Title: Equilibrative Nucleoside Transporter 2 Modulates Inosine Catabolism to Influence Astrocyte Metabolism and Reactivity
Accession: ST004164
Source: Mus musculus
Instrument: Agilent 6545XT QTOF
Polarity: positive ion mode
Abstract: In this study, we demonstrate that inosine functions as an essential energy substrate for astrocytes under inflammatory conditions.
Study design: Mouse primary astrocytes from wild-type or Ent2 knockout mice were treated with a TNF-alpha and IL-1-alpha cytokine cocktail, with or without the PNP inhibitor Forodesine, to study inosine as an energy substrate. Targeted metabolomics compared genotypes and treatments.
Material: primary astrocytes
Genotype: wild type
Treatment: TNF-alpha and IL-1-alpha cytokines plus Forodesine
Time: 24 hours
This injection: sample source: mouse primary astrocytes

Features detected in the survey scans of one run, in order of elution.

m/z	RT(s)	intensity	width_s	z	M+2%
721.648	457	5.2e2	3	-	-
739.643	457	5.0e2	2	-	-
1034.893	457	4.6e2	3	-	-
854.415	457	4.5e2	3	-	-
730.938	457	4.4e2	3	-	-
739.502	457	4.2e2	2	-	-
1034.693	457	4.1e2	2	-	-
1026.289	457	3.9e2	2	-	-
835.750	457	3.9e2	3	-	-
731.079	457	3.7e2	3	-	-
848.258	457	3.4e2	2	-	-
718.786	457	3.3e2	3	-	-
631.193	457	3.2e2	3	-	-
425.362	457	3.2e2	34	-	-
1246.871	457	3.1e2	2	2	-
337.141	457	2.9e2	7	-	-
888.572	457	2.7e2	2	-	-
1001.495	458	1.1e3	4	1	-
1014.500	458	8.3e2	3	-	-
713.646	458	8.3e2	5	-	-
736.357	458	6.8e2	3	-	-
844.915	458	5.2e2	3	3	-
724.361	458	4.6e2	4	-	-
1009.499	458	4.6e2	2	-	-
1000.693	458	4.5e2	3	-	-
840.750	458	4.5e2	2	-	-
1247.622	458	4.1e2	2	-	-
1045.691	458	4.0e2	3	-	-
1045.490	458	3.9e2	2	-	-
869.584	458	3.9e2	2	-	-
855.577	458	3.6e2	2	-	-
235.060	458	3.4e2	6	-	-
724.646	458	8.3e2	5	-	-
724.505	458	6.7e2	4	-	-
626.814	458	5.3e2	4	-	-
716.647	458	4.0e2	3	-	-
626.688	458	3.7e2	3	-	-
182.081	458	3.2e2	15	-	-
792.076	459	1.1e3	4	-	-
792.409	459	8.0e2	4	-	-
